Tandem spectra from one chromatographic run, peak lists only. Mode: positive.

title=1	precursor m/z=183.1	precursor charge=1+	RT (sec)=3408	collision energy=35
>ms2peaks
128.8; 11
146.9; 49
164.9; 100

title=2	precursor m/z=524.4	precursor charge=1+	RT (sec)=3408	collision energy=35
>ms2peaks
184.1; 13
506.4; 100

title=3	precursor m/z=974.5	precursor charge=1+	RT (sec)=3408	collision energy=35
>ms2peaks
297.2; 5
443.2; 39
595.6; 5
632.2; 26
662.8; 15
703.3; 13
715.6; 18
791.8; 19
857.4; 6
859.7; 25
929.2; 100
949.4; 95
950.6; 60
957.8; 13
959.5; 94
960.3; 43

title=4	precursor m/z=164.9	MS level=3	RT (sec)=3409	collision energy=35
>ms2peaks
128.9; 20
146.9; 100

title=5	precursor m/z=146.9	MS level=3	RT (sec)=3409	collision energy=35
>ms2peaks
68.8; 100
87.0; 12
129.1; 47

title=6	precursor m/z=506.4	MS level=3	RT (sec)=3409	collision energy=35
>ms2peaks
179.3; 5
281.1; 5
311.5; 11
447.4; 100

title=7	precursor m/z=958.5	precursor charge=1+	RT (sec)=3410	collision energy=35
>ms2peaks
263.3; 18
378.0; 17
394.3; 23
438.3; 11
457.8; 11
504.3; 20
524.4; 24
711.4; 14
756.2; 45
796.7; 40
817.9; 25
839.7; 13
870.0; 40
899.3; 33
911.3; 11
938.7; 90
940.2; 100
946.5; 40

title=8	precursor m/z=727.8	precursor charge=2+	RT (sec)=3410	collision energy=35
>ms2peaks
410.5; 12
468.7; 100
613.5; 61
700.6; 29
710.3; 47
711.4; 50
901.3; 66
990.4; 97
991.6; 19
1034.5; 38
1105.6; 59
1120.9; 82
1450.5; 34

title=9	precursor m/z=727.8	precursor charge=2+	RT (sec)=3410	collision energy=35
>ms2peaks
288.8; 22
439.8; 30
459.7; 49
462.6; 21
468.8; 76
547.1; 17
548.0; 23
646.6; 79
713.4; 20
847.0; 32
953.4; 28
954.5; 39
975.2; 100
976.5; 22
992.4; 16
1042.6; 25
1130.4; 20
1387.0; 24

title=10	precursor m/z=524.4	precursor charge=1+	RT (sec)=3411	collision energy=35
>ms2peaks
184.1; 17
380.9; 7
412.8; 4
466.3; 5
506.4; 100

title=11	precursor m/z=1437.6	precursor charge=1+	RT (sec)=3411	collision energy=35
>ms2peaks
660.9; 34
672.3; 100
996.8; 58

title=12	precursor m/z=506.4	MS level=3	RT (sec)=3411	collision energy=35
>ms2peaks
445.5; 8
447.4; 100

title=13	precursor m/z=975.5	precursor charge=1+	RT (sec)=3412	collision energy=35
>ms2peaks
339.0; 50
364.3; 28
458.3; 38
476.2; 64
500.4; 35
503.2; 35
553.3; 41
597.4; 66
598.3; 100
615.9; 51
616.5; 72
633.2; 68
634.5; 78
635.2; 51
637.8; 35
732.8; 38
814.4; 53
933.3; 52

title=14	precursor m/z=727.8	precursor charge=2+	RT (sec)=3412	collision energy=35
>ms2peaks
334.0; 42
468.7; 52
539.9; 36
556.5; 61
636.5; 42
646.5; 94
669.3; 46
671.2; 35
680.5; 49
699.0; 69
701.2; 40
709.3; 100
727.6; 45
824.6; 41
840.4; 38
867.0; 35
972.8; 35
1121.3; 73

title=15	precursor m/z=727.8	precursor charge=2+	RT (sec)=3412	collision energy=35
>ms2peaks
457.4; 11
460.5; 13
462.6; 34
466.0; 9
468.8; 28
556.4; 14
639.5; 14
646.6; 22
670.4; 14
709.1; 9
710.1; 12
715.8; 19
829.2; 17
893.4; 8
975.0; 100
975.6; 12
1121.9; 11
1130.1; 9

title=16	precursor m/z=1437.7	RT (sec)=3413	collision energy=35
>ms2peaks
422.7; 34
935.7; 28
1125.2; 26
1293.1; 100
1420.1; 70

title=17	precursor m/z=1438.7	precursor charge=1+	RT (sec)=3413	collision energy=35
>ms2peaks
825.2; 21
1110.2; 100
1153.6; 37
1219.0; 16
1409.3; 48

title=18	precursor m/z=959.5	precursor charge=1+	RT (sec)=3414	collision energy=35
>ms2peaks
439.0; 21
441.0; 20
457.6; 41
485.1; 8
486.5; 59
663.6; 39
671.4; 33
747.3; 37
796.8; 100
813.2; 41
844.7; 13
848.0; 41
899.4; 17
907.4; 70

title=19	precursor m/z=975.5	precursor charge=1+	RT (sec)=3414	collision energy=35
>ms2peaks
259.3; 89
422.4; 44
459.7; 35
494.3; 22
588.3; 100
598.7; 14
599.8; 19
616.6; 39
617.6; 55
716.5; 15
800.7; 24
815.1; 44
834.6; 41
871.1; 84
947.7; 70
949.6; 13
959.5; 40
964.7; 19

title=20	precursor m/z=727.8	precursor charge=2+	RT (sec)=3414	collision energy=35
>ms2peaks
333.4; 23
420.8; 19
459.8; 38
474.2; 20
633.1; 19
658.7; 22
683.9; 23
758.5; 26
762.2; 29
775.5; 22
811.2; 22
813.2; 29
847.6; 15
962.4; 27
975.1; 100
1121.8; 49
1251.3; 33
1316.5; 28

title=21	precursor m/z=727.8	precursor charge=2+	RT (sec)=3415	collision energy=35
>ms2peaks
289.0; 13
344.2; 6
468.7; 22
547.9; 12
616.0; 10
646.7; 44
657.1; 12
783.4; 6
810.1; 9
813.2; 23
869.0; 28
919.4; 8
935.3; 5
936.5; 20
954.4; 18
975.1; 100
1112.9; 5
1130.0; 14

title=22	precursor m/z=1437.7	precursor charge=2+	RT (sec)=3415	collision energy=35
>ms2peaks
1903.4; 10
1948.2; 6
1951.4; 4
1952.8; 5
1954.2; 14
1957.9; 4
1962.4; 4
1966.5; 14
1975.8; 18
1980.9; 11
1983.8; 100
1985.1; 4
1990.0; 15
1993.5; 5
1996.8; 9
1998.4; 11

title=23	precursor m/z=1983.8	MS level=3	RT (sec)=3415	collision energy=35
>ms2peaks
1852.6; 8
1874.6; 11
1886.2; 5
1898.4; 13
1903.1; 6
1904.9; 13
1928.7; 11
1936.7; 18
1945.1; 15
1951.6; 12
1955.4; 5
1957.5; 12
1959.5; 22
1962.9; 26
1965.9; 22
1968.1; 100
1979.1; 4
1981.8; 60

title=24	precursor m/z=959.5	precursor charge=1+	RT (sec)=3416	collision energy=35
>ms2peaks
329.2; 43
349.2; 10
405.6; 39
485.3; 100
503.6; 8
628.2; 39
638.8; 25
656.4; 24
671.3; 67
743.5; 22
758.0; 73
820.7; 31
846.6; 49
864.4; 29
895.3; 13
914.8; 11
941.6; 74

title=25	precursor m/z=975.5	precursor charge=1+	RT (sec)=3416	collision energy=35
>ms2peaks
422.6; 87
439.4; 29
457.4; 30
458.5; 56
512.5; 56
598.5; 42
616.6; 42
617.6; 30
632.5; 41
634.2; 100
652.2; 71
717.7; 45
814.4; 67
822.7; 92
825.2; 82
841.4; 73
870.5; 74
958.5; 63

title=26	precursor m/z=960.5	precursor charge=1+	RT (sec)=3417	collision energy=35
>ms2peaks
485.2; 27
633.4; 15
697.5; 14
824.4; 100
941.9; 29

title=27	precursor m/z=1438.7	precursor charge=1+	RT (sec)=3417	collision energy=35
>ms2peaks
441.7; 100
995.4; 74
1365.5; 71
1394.7; 7

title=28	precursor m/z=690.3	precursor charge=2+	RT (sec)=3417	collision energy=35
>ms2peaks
281.8; 32
471.2; 10
498.5; 37
637.4; 22
681.6; 100
882.3; 71
952.7; 27
1015.2; 32
1122.4; 38
1156.7; 9

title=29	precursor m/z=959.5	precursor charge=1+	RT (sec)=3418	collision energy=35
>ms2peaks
458.9; 15
473.6; 23
485.5; 26
510.8; 46
531.5; 27
671.6; 66
717.4; 70
763.4; 63
868.3; 100
899.6; 69
942.6; 29

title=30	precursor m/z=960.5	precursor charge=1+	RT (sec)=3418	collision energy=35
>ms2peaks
329.0; 90
355.1; 59
582.1; 67
631.9; 32
671.8; 34
736.7; 24
793.5; 75
794.2; 45
808.5; 25
822.9; 100
845.1; 51
876.8; 25
901.7; 77
938.1; 33
939.0; 34
939.7; 45
942.0; 88
957.8; 25

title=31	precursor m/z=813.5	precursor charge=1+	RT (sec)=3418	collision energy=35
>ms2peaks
365.4; 9
421.4; 56
438.7; 6
439.3; 43
457.4; 72
539.6; 9
579.4; 15
597.4; 63
615.4; 100
633.0; 26
648.2; 4
651.2; 8
752.0; 7
759.5; 6

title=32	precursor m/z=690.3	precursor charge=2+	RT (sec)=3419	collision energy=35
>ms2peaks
460.8; 29
508.5; 30
527.6; 27
568.3; 44
576.7; 27
653.4; 71
662.9; 60
668.6; 30
672.1; 29
748.7; 39
770.0; 79
778.6; 46
786.0; 63
786.6; 100
793.7; 41
822.9; 39
881.6; 33
945.5; 42

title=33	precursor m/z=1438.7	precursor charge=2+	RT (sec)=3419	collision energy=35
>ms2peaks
1979.8; 6
1988.9; 100
1994.9; 5

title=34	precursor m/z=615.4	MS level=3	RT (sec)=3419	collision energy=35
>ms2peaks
162.5; 54
421.1; 36
531.3; 45
579.5; 100
597.6; 61

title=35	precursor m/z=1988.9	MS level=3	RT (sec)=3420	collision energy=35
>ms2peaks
1829.1; 22
1877.0; 26
1888.7; 8
1901.0; 11
1919.2; 68
1931.5; 75
1936.3; 8
1937.2; 23
1944.4; 17
1947.3; 29
1949.5; 25
1958.1; 40
1963.5; 9
1965.2; 10
1967.4; 79
1969.4; 15
1976.9; 100
1978.3; 65

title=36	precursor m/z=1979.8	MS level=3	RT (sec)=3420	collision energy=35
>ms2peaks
1827.1; 45
1858.9; 10
1872.9; 7
1878.6; 6
1911.9; 10
1912.5; 37
1927.1; 5
1933.5; 22
1946.3; 27
1948.8; 48
1955.7; 100
1960.0; 8
1965.6; 15
1967.0; 22
1967.8; 8
1972.1; 17
1974.4; 21
1976.8; 6

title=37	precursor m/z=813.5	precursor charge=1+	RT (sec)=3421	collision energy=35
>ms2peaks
313.5; 5
345.3; 8
363.4; 6
381.2; 4
403.4; 15
409.6; 4
421.4; 31
427.4; 5
439.4; 52
457.3; 100
579.3; 23
597.3; 79
614.7; 16
615.4; 99
633.0; 21
721.7; 5
750.4; 6
786.7; 8

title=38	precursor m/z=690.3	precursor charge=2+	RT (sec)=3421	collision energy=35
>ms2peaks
582.4; 49
646.5; 82
760.1; 9
774.9; 100
911.2; 31
938.8; 66
973.1; 33
1017.5; 32

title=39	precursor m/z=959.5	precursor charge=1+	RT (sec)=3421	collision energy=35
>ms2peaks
457.4; 39
503.1; 19
616.7; 16
652.6; 23
795.5; 11
796.6; 12
802.6; 7
813.1; 39
843.8; 32
866.1; 11
869.2; 10
942.8; 5
944.9; 100

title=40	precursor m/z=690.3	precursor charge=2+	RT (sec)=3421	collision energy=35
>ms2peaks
269.8; 27
531.6; 76
666.5; 18
773.4; 100

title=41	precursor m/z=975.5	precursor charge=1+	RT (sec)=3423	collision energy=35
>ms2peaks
421.2; 42
422.6; 12
438.4; 9
457.2; 43
457.9; 23
474.8; 15
579.6; 9
587.1; 14
596.8; 9
597.5; 41
615.1; 43
624.3; 18
632.1; 17
633.0; 37
809.0; 38
813.4; 24
834.5; 12
952.8; 100

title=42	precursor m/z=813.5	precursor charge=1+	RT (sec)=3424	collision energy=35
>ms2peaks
285.1; 4
320.5; 8
365.1; 5
381.3; 9
421.3; 47
427.4; 8
438.3; 12
439.2; 47
457.2; 100
487.5; 6
561.2; 4
579.3; 30
597.2; 58
615.3; 95
632.8; 23
651.0; 9
745.0; 14

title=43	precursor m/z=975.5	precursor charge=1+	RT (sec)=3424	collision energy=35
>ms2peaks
341.0; 26
377.3; 12
439.3; 66
457.4; 53
508.6; 51
598.3; 24
616.5; 23
634.0; 30
748.2; 31
800.3; 50
813.3; 100

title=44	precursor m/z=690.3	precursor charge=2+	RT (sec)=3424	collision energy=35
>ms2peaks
429.1; 33
460.0; 51
528.3; 36
529.5; 32
537.9; 27
584.6; 44
604.7; 29
609.5; 56
619.7; 100
643.2; 35
655.5; 50
668.8; 29
672.5; 29
733.4; 37
759.1; 51
825.8; 70
944.9; 48
1248.7; 26

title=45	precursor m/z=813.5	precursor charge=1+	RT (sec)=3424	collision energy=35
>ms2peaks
351.3; 9
421.4; 24
422.5; 8
439.3; 100
440.3; 50
457.1; 80
458.3; 77
579.4; 34
580.3; 27
597.4; 69
598.4; 38
615.4; 95
616.4; 64
633.0; 41
634.1; 28
679.9; 10
760.0; 15
795.8; 7

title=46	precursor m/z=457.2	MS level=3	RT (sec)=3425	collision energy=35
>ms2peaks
207.4; 33
221.1; 24
232.9; 5
245.3; 31
249.4; 16
359.7; 86
381.5; 40
439.4; 100

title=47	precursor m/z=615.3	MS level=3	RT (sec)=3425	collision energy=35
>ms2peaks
161.5; 80
363.5; 28
403.5; 100
421.3; 87
557.6; 50
579.4; 21
597.4; 86

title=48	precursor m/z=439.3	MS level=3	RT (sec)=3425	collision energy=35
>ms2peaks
147.3; 27
161.0; 29
163.2; 10
201.3; 60
213.2; 54
215.0; 100
228.8; 31
249.2; 48
309.4; 22
323.4; 38
381.3; 52
393.7; 65
421.1; 11

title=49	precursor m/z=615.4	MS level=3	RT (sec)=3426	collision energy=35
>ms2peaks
293.5; 43
365.1; 50
436.9; 26
579.5; 73
597.3; 21
597.9; 100

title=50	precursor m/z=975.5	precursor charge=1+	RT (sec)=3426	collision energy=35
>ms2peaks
381.3; 70
399.1; 11
409.4; 12
452.2; 51
522.1; 8
597.2; 14
615.3; 66
633.3; 100
694.8; 24
813.2; 27
867.6; 34

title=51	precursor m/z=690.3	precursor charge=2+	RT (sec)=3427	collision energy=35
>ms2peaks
342.2; 36
367.3; 49
372.2; 21
421.5; 23
469.2; 40
502.9; 9
575.4; 26
647.6; 15
672.4; 25
673.2; 50
740.7; 76
769.7; 38
773.1; 30
811.5; 82
835.2; 12
973.2; 39
1060.3; 100
1377.1; 14

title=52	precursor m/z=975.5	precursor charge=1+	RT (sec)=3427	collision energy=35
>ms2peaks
328.4; 30
348.3; 6
421.5; 32
439.3; 16
457.4; 29
458.3; 17
616.3; 100
633.7; 18
678.7; 10
794.9; 27
871.5; 51
923.9; 42
930.9; 52
958.8; 69
967.9; 68

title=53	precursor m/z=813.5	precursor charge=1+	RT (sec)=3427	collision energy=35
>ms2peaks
404.5; 10
410.6; 10
421.3; 21
422.5; 14
427.6; 9
439.3; 71
440.4; 65
457.4; 49
458.4; 56
579.6; 19
580.3; 28
597.3; 56
598.4; 73
615.2; 100
616.3; 73
632.7; 13
633.6; 34
796.1; 9

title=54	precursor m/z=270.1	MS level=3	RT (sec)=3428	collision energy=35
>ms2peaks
123.9; 4
241.3; 9
242.0; 100

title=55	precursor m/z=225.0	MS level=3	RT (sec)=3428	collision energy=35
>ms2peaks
197.1; 100

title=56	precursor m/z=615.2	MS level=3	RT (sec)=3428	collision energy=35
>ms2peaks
597.3; 100

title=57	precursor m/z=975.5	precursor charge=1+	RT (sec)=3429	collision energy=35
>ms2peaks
302.9; 16
421.3; 20
437.6; 15
439.1; 41
439.8; 19
457.6; 72
474.6; 12
596.9; 21
614.7; 49
615.6; 84
633.1; 100
657.5; 11
813.1; 72

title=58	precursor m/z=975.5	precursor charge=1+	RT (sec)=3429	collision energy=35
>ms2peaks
313.3; 8
383.6; 11
439.4; 57
440.4; 7
457.4; 33
462.3; 12
579.2; 14
580.4; 18
583.1; 10
597.4; 8
615.2; 100
616.2; 25
633.1; 76
636.7; 7
650.9; 38
813.3; 25
907.6; 61
949.3; 10

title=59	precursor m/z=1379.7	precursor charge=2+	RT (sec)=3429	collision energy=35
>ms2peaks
1852.0; 50
1854.5; 28
1876.1; 19
1885.6; 84
1919.7; 16
1931.6; 45
1936.2; 17
1945.1; 47
1945.8; 22
1954.7; 21
1966.2; 18
1969.0; 20
1972.6; 48
1977.3; 26
1978.5; 78
1989.9; 97
1997.1; 100
1999.6; 62

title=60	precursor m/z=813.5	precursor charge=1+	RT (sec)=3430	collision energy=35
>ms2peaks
245.1; 10
366.4; 11
405.2; 11
410.1; 11
421.4; 24
422.4; 23
439.3; 18
440.3; 42
457.6; 42
458.4; 28
580.4; 22
597.6; 61
598.3; 49
615.4; 32
616.4; 100
633.1; 14
634.3; 23
774.8; 10

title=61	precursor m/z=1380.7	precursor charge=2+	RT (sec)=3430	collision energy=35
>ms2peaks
1843.9; 14
1881.6; 12
1925.6; 40
1933.7; 100
1943.9; 9
1959.5; 11
1960.4; 52
1965.7; 39
1967.2; 9
1968.3; 11
1970.9; 42
1972.8; 23
1975.0; 21
1979.6; 45
1981.6; 20
1988.7; 16
1998.1; 14
1998.9; 11

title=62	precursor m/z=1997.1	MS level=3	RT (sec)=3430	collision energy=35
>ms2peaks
1836.9; 17
1931.6; 65
1937.4; 100
1943.2; 25
1945.6; 13
1952.3; 20
1956.6; 13
1962.9; 57
1967.2; 20
1968.3; 12
1970.5; 100
1972.2; 14
1973.4; 20
1975.4; 82
1987.5; 33
1988.5; 13
1989.3; 12
1994.7; 19

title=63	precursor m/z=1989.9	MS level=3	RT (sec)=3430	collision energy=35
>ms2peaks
1906.9; 12
1909.1; 10
1910.3; 33
1929.9; 9
1930.9; 7
1934.3; 12
1938.7; 16
1940.4; 5
1943.4; 23
1960.1; 6
1964.6; 44
1970.1; 16
1970.7; 100
1976.2; 10
1981.2; 27
1986.5; 12
1987.6; 11
1990.1; 10

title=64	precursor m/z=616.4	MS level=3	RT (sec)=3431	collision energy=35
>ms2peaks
598.7; 100

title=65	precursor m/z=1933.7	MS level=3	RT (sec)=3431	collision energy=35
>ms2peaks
1543.7; 10
1827.1; 10
1837.8; 100
1840.6; 18
1843.0; 12
1860.5; 44
1862.7; 18
1874.4; 26
1881.2; 18
1882.1; 10
1896.1; 25
1902.9; 21
1906.3; 18
1908.1; 21
1913.6; 27
1917.0; 10
1917.9; 84
1924.1; 81

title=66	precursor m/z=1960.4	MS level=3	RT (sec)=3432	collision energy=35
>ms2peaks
1817.4; 45
1853.5; 23
1876.4; 26
1882.8; 23
1888.3; 15
1899.2; 35
1901.9; 90
1905.2; 30
1913.8; 25
1918.2; 23
1921.1; 33
1926.7; 22
1927.4; 26
1932.0; 30
1934.8; 96
1937.8; 63
1956.9; 100
1958.4; 45

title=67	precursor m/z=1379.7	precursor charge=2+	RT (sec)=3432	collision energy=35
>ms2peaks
1790.9; 18
1870.2; 10
1924.0; 13
1944.3; 37
1946.1; 33
1947.3; 17
1949.7; 11
1952.0; 10
1955.8; 25
1957.1; 14
1965.2; 18
1976.1; 16
1977.6; 19
1980.6; 100
1988.5; 14
1990.3; 43
1997.2; 19
1999.5; 35

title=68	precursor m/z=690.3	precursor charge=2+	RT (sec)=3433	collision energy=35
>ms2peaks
303.0; 25
508.4; 22
509.6; 54
529.6; 20
548.3; 37
612.7; 8
617.2; 14
655.2; 31
655.9; 13
656.6; 11
673.1; 25
716.1; 7
735.7; 59
819.3; 100
873.5; 23
897.6; 18
1001.9; 15

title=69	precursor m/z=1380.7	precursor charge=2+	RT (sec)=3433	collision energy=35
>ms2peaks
1864.7; 18
1922.9; 6
1926.5; 18
1953.3; 5
1962.0; 6
1964.5; 12
1967.1; 20
1968.1; 8
1971.1; 11
1977.8; 17
1978.4; 9
1985.4; 6
1987.2; 6
1989.7; 13
1992.1; 100
1994.4; 8
1995.7; 8

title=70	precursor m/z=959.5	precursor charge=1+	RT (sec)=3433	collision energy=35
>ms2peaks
331.0; 32
464.3; 23
474.5; 35
554.3; 26
827.7; 27
830.1; 49
845.4; 94
899.8; 81
929.1; 100

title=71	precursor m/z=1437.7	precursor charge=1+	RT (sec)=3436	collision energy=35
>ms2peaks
724.6; 11
780.8; 9
837.5; 5
1303.1; 100
1346.0; 16
1347.6; 14

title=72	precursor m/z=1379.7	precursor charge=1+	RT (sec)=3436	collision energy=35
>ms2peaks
716.2; 100
1035.0; 56

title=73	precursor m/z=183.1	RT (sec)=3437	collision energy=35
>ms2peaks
129.0; 10
146.9; 51
164.9; 100

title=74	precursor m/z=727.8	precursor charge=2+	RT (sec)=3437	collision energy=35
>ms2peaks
289.4; 41
550.4; 44
581.0; 30
605.9; 19
630.7; 38
651.1; 17
664.1; 31
692.3; 35
846.5; 100
893.1; 33
899.4; 23
975.3; 32
978.4; 39
989.8; 14
1302.7; 22
1331.8; 15

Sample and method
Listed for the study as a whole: food metagenome, blank sample
Instrument: LTQ-FT (Thermo Fisher Scientific)
Run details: food: Pork hum; organism: food metagenome
Title: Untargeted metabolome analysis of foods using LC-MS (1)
